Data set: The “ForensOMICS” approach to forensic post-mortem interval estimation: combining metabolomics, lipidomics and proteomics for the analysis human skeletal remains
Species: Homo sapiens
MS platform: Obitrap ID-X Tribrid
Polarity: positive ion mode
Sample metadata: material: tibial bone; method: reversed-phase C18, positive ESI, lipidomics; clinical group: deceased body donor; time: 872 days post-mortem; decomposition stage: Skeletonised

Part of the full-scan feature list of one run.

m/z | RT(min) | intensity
563.7376 | 12.33 | 1.2e6
568.7349 | 12.33 | 1.1e6
536.4038 | 12.33 | 9.3e5
708.5118 | 12.33 | 7.1e5
505.8917 | 12.34 | 1.8e6
779.0479 | 12.34 | 1.2e6
524.7091 | 12.34 | 1.1e6
594.9474 | 12.34 | 8.5e5
583.7440 | 12.34 | 7.9e5
504.7024 | 12.34 | 6.8e5
890.8145 | 12.38 | 1.5e6
885.5495 | 12.38 | 7.4e5
921.7083 | 12.39 | 1.4e6
713.0093 | 12.39 | 1.0e6
776.4859 | 12.39 | 7.3e5
746.5630 | 12.40 | 2.9e6
644.4947 | 12.40 | 2.8e6
688.5208 | 12.40 | 2.8e6
424.3640 | 12.40 | 2.8e6
640.5362 | 12.40 | 2.7e6
744.5829 | 12.40 | 2.6e6
615.4873 | 12.40 | 2.6e6
584.4737 | 12.40 | 2.5e6
1184.8435 | 12.40 | 2.5e6
394.3534 | 12.40 | 2.3e6
684.5624 | 12.40 | 2.3e6
880.6148 | 12.40 | 2.2e6
700.5574 | 12.40 | 2.0e6
877.6630 | 12.40 | 2.0e6
817.6430 | 12.40 | 2.0e6
753.4710 | 12.40 | 2.0e6
945.6518 | 12.40 | 1.9e6
540.4475 | 12.40 | 1.9e6
887.6097 | 12.40 | 1.9e6
496.4212 | 12.40 | 1.8e6
656.5317 | 12.40 | 1.7e6
377.3270 | 12.40 | 1.6e6
612.5039 | 12.40 | 1.6e6
628.4996 | 12.40 | 1.5e6
665.7962 | 12.40 | 1.5e6
837.0902 | 12.40 | 1.5e6
596.5103 | 12.40 | 1.5e6
790.5878 | 12.40 | 1.5e6
967.6653 | 12.40 | 1.4e6
628.4639 | 12.40 | 1.4e6
672.5244 | 12.40 | 1.3e6
540.4110 | 12.40 | 1.3e6
534.3876 | 12.40 | 1.3e6
819.5116 | 12.40 | 1.3e6
909.6229 | 12.40 | 1.3e6
709.9473 | 12.40 | 1.2e6
776.5726 | 12.40 | 1.2e6
568.4783 | 12.40 | 1.2e6
990.1761 | 12.40 | 1.1e6
732.5481 | 12.40 | 1.1e6
931.6373 | 12.40 | 1.1e6
797.9989 | 12.40 | 1.1e6
757.0356 | 12.40 | 1.1e6
624.9580 | 12.40 | 1.1e6
452.3951 | 12.40 | 1.1e6
524.4523 | 12.40 | 1.1e6
663.4549 | 12.40 | 1.0e6
637.1151 | 12.40 | 9.5e5
363.3107 | 12.40 | 9.3e5
950.7275 | 12.40 | 9.2e5
584.4367 | 12.40 | 8.8e5
801.0638 | 12.40 | 8.5e5
834.6126 | 12.40 | 7.1e5
923.6365 | 12.41 | 2.4e6
549.4880 | 12.41 | 1.9e6
855.7937 | 12.41 | 1.6e6
731.9595 | 12.41 | 1.4e6
576.5070 | 12.41 | 8.9e5
793.5671 | 12.41 | 7.7e5
932.1358 | 12.43 | 1.4e6
564.3589 | 12.43 | 1.0e6
666.4217 | 12.43 | 9.9e5
820.5152 | 12.43 | 9.2e5
599.8809 | 12.43 | 7.1e5
575.5036 | 12.44 | 2.0e6
642.1124 | 12.44 | 7.2e5
681.1411 | 12.44 | 6.1e5
905.8238 | 12.46 | 2.3e6
775.9870 | 12.46 | 1.7e6
687.9333 | 12.46 | 1.7e6
1170.8571 | 12.46 | 1.4e6
820.0132 | 12.46 | 1.2e6
841.5218 | 12.46 | 1.0e6
874.4774 | 12.46 | 9.9e5
895.7125 | 12.46 | 9.3e5
603.5345 | 12.46 | 8.5e5
953.6453 | 12.46 | 7.5e5
658.4762 | 12.46 | 5.8e5
622.4376 | 12.46 | 5.7e5
859.1035 | 12.47 | 1.0e6
903.1268 | 12.47 | 9.0e5
867.5262 | 12.48 | 2.1e6
882.1369 | 12.48 | 1.9e6
601.5190 | 12.48 | 1.7e6
868.5163 | 12.48 | 1.3e6
753.9740 | 12.48 | 1.2e6
621.8950 | 12.48 | 1.1e6
789.6110 | 12.48 | 9.6e5
1038.7791 | 12.48 | 8.7e5
771.5524 | 12.48 | 7.2e5
946.1533 | 12.49 | 1.9e6
931.8446 | 12.49 | 1.6e6
947.7279 | 12.49 | 1.4e6
968.1652 | 12.49 | 1.3e6
883.1520 | 12.49 | 1.2e6
901.6995 | 12.49 | 1.2e6
577.5187 | 12.49 | 1.1e6
908.4805 | 12.49 | 1.0e6
893.2146 | 12.49 | 9.0e5
1010.7491 | 12.49 | 5.9e5
973.7456 | 12.49 | 8.6e5
665.9210 | 12.53 | 1.4e6
823.0763 | 12.53 | 9.8e5
552.6868 | 12.53 | 7.5e5
469.3933 | 12.53 | 7.3e5
815.5785 | 12.53 | 7.3e5
845.0878 | 12.53 | 7.1e5
496.3853 | 12.53 | 6.2e5
611.0539 | 12.55 | 7.7e5
950.8134 | 12.56 | 5.8e5
846.7538 | 12.58 | 2.2e6
873.7734 | 12.58 | 1.5e6
820.7382 | 12.58 | 9.3e5
519.7116 | 12.58 | 8.6e5
504.3678 | 12.58 | 8.2e5
666.4666 | 12.61 | 6.8e5
641.7776 | 12.61 | 6.0e5
956.8555 | 12.62 | 9.8e5
931.7722 | 12.63 | 1.5e6
883.7139 | 12.63 | 6.6e5
820.7387 | 12.63 | 2.5e6
898.7851 | 12.63 | 2.4e6
932.7817 | 12.63 | 1.9e6
583.4107 | 12.63 | 1.2e6
904.7574 | 12.63 | 9.7e5
536.4037 | 12.63 | 9.5e5
870.7525 | 12.63 | 8.7e5
860.7704 | 12.63 | 8.3e5
834.7546 | 12.63 | 6.2e5
505.8917 | 12.64 | 1.5e6
582.0380 | 12.64 | 9.1e5
841.7248 | 12.65 | 2.8e6
980.8629 | 12.65 | 9.3e5
461.3644 | 12.65 | 6.0e5
535.9021 | 12.66 | 2.1e6
539.0498 | 12.66 | 1.5e6
810.7544 | 12.66 | 1.5e6
837.0902 | 12.66 | 1.1e6
523.0013 | 12.66 | 9.2e5
895.7629 | 12.66 | 8.2e5
552.3521 | 12.66 | 8.1e5
780.7436 | 12.66 | 6.0e5
625.7291 | 12.66 | 6.0e5
534.3873 | 12.69 | 9.3e5
508.6606 | 12.70 | 7.1e5
523.6702 | 12.70 | 5.9e5
942.8475 | 12.71 | 1.4e6
909.7274 | 12.71 | 6.9e5
919.7716 | 12.71 | 6.4e5
846.7537 | 12.72 | 2.7e6
879.7406 | 12.72 | 2.0e6
820.7382 | 12.72 | 1.9e6
906.7684 | 12.72 | 1.7e6
898.7842 | 12.72 | 1.7e6
607.4298 | 12.72 | 1.5e6
554.3934 | 12.73 | 7.5e5
495.0238 | 12.73 | 6.1e5
563.0689 | 12.73 | 2.0e6
469.3614 | 12.73 | 9.0e5
478.9754 | 12.73 | 7.2e5
513.3875 | 12.74 | 2.8e6
483.3771 | 12.74 | 1.8e6
491.3747 | 12.74 | 1.8e6
592.4197 | 12.74 | 1.7e6
539.3842 | 12.74 | 1.1e6
607.7639 | 12.74 | 1.0e6
537.6768 | 12.74 | 9.5e5
666.1313 | 12.74 | 9.3e5
506.3930 | 12.74 | 7.5e5
510.0338 | 12.74 | 6.8e5
580.4296 | 12.75 | 1.4e6
593.0887 | 12.75 | 1.2e6
577.7442 | 12.76 | 2.2e6
533.7183 | 12.76 | 1.8e6
519.0429 | 12.76 | 1.4e6
597.7512 | 12.76 | 1.1e6
568.7349 | 12.76 | 1.0e6
527.9048 | 12.77 | 2.5e6
873.7723 | 12.77 | 1.3e6
524.3747 | 12.77 | 1.3e6
554.0594 | 12.77 | 1.0e6
594.9468 | 12.77 | 8.2e5
509.6992 | 12.77 | 8.2e5
504.7022 | 12.77 | 7.3e5
539.7184 | 12.77 | 7.0e5
469.8631 | 12.77 | 5.9e5
419.3164 | 12.77 | 5.7e5
567.0273 | 12.78 | 9.1e5
581.7026 | 12.78 | 8.3e5
493.6510 | 12.78 | 7.9e5
596.3783 | 12.78 | 6.2e5
548.3936 | 12.79 | 2.3e6
563.4032 | 12.79 | 2.2e6
578.0787 | 12.79 | 2.1e6
955.8503 | 12.79 | 1.5e6
550.4193 | 12.79 | 1.5e6
513.8891 | 12.79 | 1.4e6
636.4461 | 12.79 | 1.2e6
651.1215 | 12.79 | 1.1e6
613.0956 | 12.79 | 6.1e5
708.5117 | 12.79 | 5.9e5
665.7971 | 12.81 | 9.4e5
508.3260 | 12.81 | 8.1e5
651.7901 | 12.81 | 7.7e5
624.9570 | 12.81 | 7.3e5
578.4135 | 12.82 | 1.1e6
612.7612 | 12.83 | 1.1e6
954.1518 | 12.83 | 9.5e5
680.4771 | 12.83 | 9.3e5
923.7444 | 12.83 | 9.3e5
753.9730 | 12.84 | 1.4e6
897.7305 | 12.84 | 9.2e5
1012.1908 | 12.84 | 8.7e5
710.4478 | 12.84 | 8.1e5
909.7790 | 12.84 | 2.9e6
744.5836 | 12.84 | 2.9e6
788.6095 | 12.84 | 2.8e6
684.5620 | 12.84 | 2.8e6
688.5207 | 12.84 | 2.6e6
773.6179 | 12.84 | 2.5e6
923.6378 | 12.84 | 2.4e6
527.4354 | 12.84 | 2.0e6
640.5357 | 12.84 | 1.9e6
790.5889 | 12.84 | 1.9e6
540.4472 | 12.84 | 1.9e6
656.5308 | 12.84 | 1.8e6
732.5461 | 12.84 | 1.8e6
628.4995 | 12.84 | 1.7e6
910.1230 | 12.84 | 1.6e6
596.5097 | 12.84 | 1.5e6
932.1377 | 12.84 | 1.4e6
837.0894 | 12.84 | 1.3e6
834.6150 | 12.84 | 1.3e6
967.6628 | 12.84 | 1.2e6
612.5048 | 12.84 | 1.2e6
946.6531 | 12.84 | 1.2e6
878.6421 | 12.84 | 1.1e6
627.4376 | 12.84 | 1.1e6
552.4842 | 12.84 | 9.9e5
568.4787 | 12.84 | 9.5e5
990.6804 | 12.84 | 9.0e5
540.4109 | 12.84 | 8.9e5
672.5258 | 12.84 | 8.8e5
584.4373 | 12.84 | 8.1e5
705.5139 | 12.84 | 8.0e5
452.3586 | 12.84 | 6.9e5
716.5512 | 12.84 | 6.9e5
585.4758 | 12.84 | 6.7e5
732.4622 | 12.84 | 5.8e5
845.0890 | 12.84 | 5.8e5
642.1121 | 12.86 | 7.5e5
933.8584 | 12.88 | 1.7e6
869.5156 | 12.88 | 1.4e6
884.1768 | 12.88 | 1.3e6
949.7364 | 12.88 | 1.2e6
945.8656 | 12.88 | 1.1e6
754.4751 | 12.88 | 8.2e5
842.5248 | 12.88 | 6.9e5
886.0486 | 12.88 | 5.9e5
866.0980 | 12.90 | 2.3e6
731.9603 | 12.90 | 1.9e6
775.9858 | 12.90 | 1.7e6
757.0364 | 12.90 | 1.3e6
968.6658 | 12.90 | 1.2e6
820.0113 | 12.90 | 1.1e6
469.3926 | 12.90 | 1.1e6
903.1303 | 12.90 | 1.1e6
564.3589 | 12.90 | 1.0e6
747.5668 | 12.90 | 9.4e5
966.7225 | 12.90 | 8.6e5
597.0479 | 12.90 | 5.6e5
931.6339 | 12.90 | 1.1e6
989.6775 | 12.90 | 1.0e6
950.7472 | 12.90 | 9.1e5
672.4905 | 12.90 | 9.0e5
975.7588 | 12.90 | 8.6e5
599.8814 | 12.90 | 6.3e5
797.4972 | 12.93 | 1.8e6
902.7314 | 12.93 | 1.5e6
863.5374 | 12.93 | 9.9e5
884.7667 | 12.93 | 8.1e5
885.5490 | 12.93 | 7.9e5
1142.8259 | 12.93 | 6.6e5
1186.8510 | 12.93 | 6.3e5
902.9506 | 12.94 | 7.1e5
771.5524 | 12.95 | 6.2e5
924.1391 | 12.96 | 2.9e6
775.4849 | 12.96 | 2.4e6
865.5959 | 12.96 | 2.4e6
709.4456 | 12.96 | 2.3e6
880.6144 | 12.96 | 2.3e6
933.7907 | 12.96 | 2.2e6
945.6501 | 12.96 | 2.1e6
887.6082 | 12.96 | 2.1e6
753.4715 | 12.96 | 1.9e6
819.5098 | 12.96 | 1.9e6
909.6209 | 12.96 | 1.6e6
968.1666 | 12.96 | 1.5e6
841.5232 | 12.96 | 1.4e6
797.9990 | 12.96 | 1.3e6
1011.6913 | 12.96 | 8.1e5
881.1144 | 12.96 | 7.8e5
703.5381 | 12.96 | 7.7e5
552.4833 | 12.96 | 7.5e5
976.1645 | 12.96 | 7.0e5
1098.7993 | 12.96 | 6.5e5
672.5259 | 12.96 | 6.1e5
1010.7438 | 12.96 | 5.7e5
958.8759 | 12.97 | 7.8e5
845.0871 | 12.97 | 6.0e5
956.8618 | 12.98 | 1.6e6
923.7419 | 12.99 | 8.2e5
866.8075 | 13.03 | 2.1e6
894.8362 | 13.03 | 6.6e5
838.7849 | 13.04 | 1.1e6
858.7903 | 13.04 | 1.0e6
611.0537 | 13.07 | 6.6e5
922.7903 | 13.09 | 7.7e5
954.8477 | 13.10 | 1.7e6
944.8627 | 13.10 | 1.4e6
862.7849 | 13.10 | 1.1e6
921.7873 | 13.13 | 1.2e6
893.8314 | 13.14 | 2.3e6
869.7558 | 13.14 | 2.0e6
920.8539 | 13.14 | 1.3e6
834.7903 | 13.14 | 1.3e6
627.1019 | 13.14 | 1.0e6
493.9854 | 13.14 | 6.9e5
808.7747 | 13.15 | 8.3e5
683.9721 | 13.16 | 6.4e5
864.0386 | 13.16 | 6.0e5
683.5003 | 13.18 | 6.9e5
872.7691 | 13.19 | 2.8e6
846.7540 | 13.19 | 2.5e6
898.7852 | 13.19 | 1.6e6
933.7927 | 13.19 | 1.6e6
860.8052 | 13.19 | 1.2e6
613.0953 | 13.19 | 7.8e5
495.0238 | 13.19 | 7.7e5
688.4352 | 13.19 | 7.1e5
695.8163 | 13.19 | 5.8e5
661.9594 | 13.19 | 5.6e5
568.7347 | 13.20 | 1.4e6
549.0623 | 13.20 | 1.4e6
598.0857 | 13.20 | 1.2e6
552.3520 | 13.20 | 1.1e6
479.3101 | 13.20 | 6.4e5
538.0111 | 13.21 | 9.2e5
572.9334 | 13.21 | 7.2e5
461.3643 | 13.26 | 6.8e5
708.5116 | 13.27 | 6.3e5
956.8627 | 13.36 | 1.7e6
946.8776 | 13.36 | 1.7e6
960.8875 | 13.36 | 1.5e6
925.7609 | 13.36 | 1.3e6
605.5508 | 13.36 | 6.5e5
866.5995 | 13.36 | 1.0e6
920.8608 | 13.36 | 9.6e5
820.0118 | 13.36 | 9.2e5
705.5129 | 13.36 | 8.9e5
954.1491 | 13.36 | 6.9e5
754.4756 | 13.36 | 6.6e5
977.7745 | 13.36 | 6.6e5
949.7219 | 13.40 | 2.7e6
848.7685 | 13.40 | 2.6e6
1184.8435 | 13.40 | 2.5e6
852.8000 | 13.40 | 2.0e6
945.6505 | 13.40 | 1.6e6
909.6214 | 13.40 | 1.2e6
1126.8292 | 13.40 | 1.1e6
643.9076 | 13.40 | 1.1e6
1082.8024 | 13.40 | 1.1e6
793.5655 | 13.40 | 8.9e5
881.1162 | 13.40 | 8.8e5
1012.1914 | 13.40 | 7.7e5
508.4576 | 13.40 | 6.6e5
570.4205 | 13.40 | 6.1e5
915.7809 | 13.40 | 5.7e5
926.7643 | 13.43 | 6.3e5
872.7683 | 13.44 | 2.7e6
881.7563 | 13.44 | 2.6e6
846.7526 | 13.44 | 2.3e6
890.7773 | 13.44 | 2.2e6
607.7637 | 13.44 | 1.8e6
898.7837 | 13.44 | 1.3e6
